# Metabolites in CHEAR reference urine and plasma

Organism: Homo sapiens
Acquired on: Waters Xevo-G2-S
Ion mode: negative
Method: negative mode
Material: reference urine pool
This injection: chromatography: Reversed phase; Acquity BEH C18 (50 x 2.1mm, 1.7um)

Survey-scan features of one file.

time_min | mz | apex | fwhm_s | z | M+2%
0.71 | 865.034 | 4.4e4 | 7 | - | -
0.71 | 889.049 | 4.4e4 | 8 | - | -
0.71 | 755.026 | 4.4e4 | 5 | - | -
0.71 | 809.039 | 4.4e4 | 9 | - | -
0.71 | 745.031 | 4.3e4 | 4 | - | -
0.71 | 575.021 | 4.3e4 | 3 | - | -
0.71 | 583.040 | 4.3e4 | 4 | - | -
0.71 | 773.045 | 4.3e4 | 5 | - | -
0.71 | 703.029 | 4.3e4 | 5 | - | -
0.71 | 212.999 | 4.2e4 | 6 | - | -
0.71 | 877.038 | 4.2e4 | 10 | - | -
0.71 | 881.045 | 4.1e4 | 6 | - | -
0.71 | 737.017 | 4.1e4 | 3 | - | -
0.71 | 871.048 | 4.1e4 | 4 | - | -
0.71 | 957.050 | 4.1e4 | 7 | - | -
0.71 | 793.042 | 4.1e4 | 4 | - | -
0.71 | 671.039 | 4.0e4 | 10 | - | -
0.71 | 847.043 | 4.0e4 | 8 | - | -
0.71 | 841.038 | 4.0e4 | 6 | - | -
0.71 | 763.036 | 4.0e4 | 9 | - | -
0.71 | 759.029 | 3.9e4 | 7 | - | -
0.71 | 783.039 | 3.8e4 | 8 | - | -
0.71 | 835.042 | 3.7e4 | 7 | - | -
0.71 | 789.049 | 3.7e4 | 7 | - | -
0.71 | 180.992 | 3.7e4 | 6 | - | -
0.71 | 743.034 | 3.7e4 | 5 | - | -
0.71 | 639.032 | 3.7e4 | 4 | - | -
0.71 | 953.048 | 3.7e4 | 3 | - | -
0.71 | 955.046 | 3.5e4 | 6 | - | -
0.71 | 781.023 | 3.5e4 | 6 | - | -
0.71 | 531.018 | 3.5e4 | 8 | - | -
0.71 | 951.046 | 3.5e4 | 6 | - | -
0.71 | 845.035 | 3.4e4 | 5 | - | -
0.71 | 935.043 | 3.4e4 | 5 | - | -
0.71 | 987.053 | 3.4e4 | 8 | - | -
0.71 | 268.989 | 3.4e4 | 18 | - | -
0.71 | 797.034 | 3.4e4 | 8 | - | -
0.71 | 895.038 | 3.3e4 | 6 | - | -
0.72 | 217.019 | 1.7e5 | 4 | - | -
0.72 | 240.983 | 1.0e5 | 9 | - | -
0.72 | 193.052 | 9.4e4 | 4 | - | -
0.72 | 258.995 | 6.3e4 | 12 | - | -
0.72 | 257.013 | 4.0e4 | 5 | - | -
0.74 | 204.983 | 3.6e6 | 3 | 1 | 5
0.74 | 203.004 | 1.2e6 | 5 | 1 | -
0.74 | 125.025 | 2.4e5 | 4 | - | -
0.74 | 123.046 | 7.5e4 | 5 | - | -
0.74 | 215.003 | 7.2e4 | 9 | - | -
0.74 | 259.030 | 6.0e4 | 6 | - | -
0.74 | 197.988 | 5.8e4 | 3 | - | -
0.76 | 188.990 | 6.3e6 | 5 | 1 | 5
0.76 | 109.030 | 3.9e5 | 5 | - | -
0.76 | 229.056 | 5.7e4 | 6 | - | -
0.78 | 287.026 | 5.0e5 | 6 | 1 | -
0.78 | 187.227 | 2.3e5 | 7 | - | -
0.78 | 151.041 | 5.7e4 | 5 | - | -
0.78 | 450.098 | 3.9e4 | 11 | - | -
0.79 | 187.009 | 1.4e7 | 12 | 1 | -
0.79 | 230.999 | 2.4e5 | 6 | 1 | 11
0.79 | 107.051 | 1.7e5 | 13 | 1 | -
0.81 | 199.008 | 8.9e4 | 7 | 1 | -
0.81 | 420.082 | 6.2e4 | 25 | 1 | -
0.81 | 375.023 | 4.6e4 | 24 | 1 | -
0.81 | 254.998 | 3.6e4 | 8 | - | -
0.83 | 201.024 | 6.0e4 | 9 | - | -
0.83 | 190.010 | 3.4e4 | 14 | - | -
0.83 | 224.973 | 3.3e4 | 11 | - | -
0.86 | 448.114 | 6.3e4 | 18 | - | -
1.10 | 161.987 | 3.7e5 | 21 | 1 | 6
1.14 | 188.987 | 1.9e5 | 19 | - | -
1.60 | 178.051 | 2.8e5 | 9 | 1 | -
1.60 | 263.104 | 1.1e5 | 12 | 1 | -
1.69 | 276.998 | 3.9e4 | 27 | - | -
1.72 | 178.880 | 2.0e5 | 9 | - | -
1.72 | 180.878 | 1.1e5 | 9 | - | -
1.75 | 190.966 | 6.4e4 | 20 | - | -
1.75 | 135.971 | 5.3e4 | 11 | - | -
1.77 | 172.992 | 4.6e6 | 12 | 1 | 5
1.79 | 187.008 | 1.3e7 | 9 | 1 | 6
1.79 | 203.002 | 6.8e5 | 9 | - | -
1.79 | 187.226 | 1.9e5 | 6 | - | -
1.79 | 107.050 | 1.4e5 | 7 | 1 | -
1.79 | 204.002 | 7.9e4 | 9 | - | -
1.79 | 93.034 | 7.3e4 | 9 | - | -
1.79 | 79.957 | 3.8e4 | 11 | - | -
1.82 | 316.740 | 4.2e5 | 6 | - | -
1.82 | 245.049 | 4.0e5 | 6 | 1 | -
1.82 | 254.983 | 1.9e5 | 10 | 1 | 10
1.82 | 318.738 | 1.7e5 | 6 | - | -
1.82 | 126.905 | 1.4e5 | 5 | - | -
1.82 | 247.810 | 1.0e5 | 5 | - | -
1.82 | 249.808 | 4.5e4 | 5 | - | -
1.82 | 234.993 | 4.1e4 | 12 | - | -
1.82 | 221.011 | 3.7e4 | 7 | - | -
1.84 | 218.997 | 7.6e5 | 9 | 1 | 5
1.84 | 206.997 | 7.4e5 | 6 | 1 | 6
1.84 | 246.008 | 4.7e5 | 7 | - | -
1.84 | 204.982 | 2.3e5 | 13 | 1 | -
1.84 | 222.992 | 9.5e4 | 7 | - | -
1.84 | 166.051 | 6.7e4 | 7 | - | -
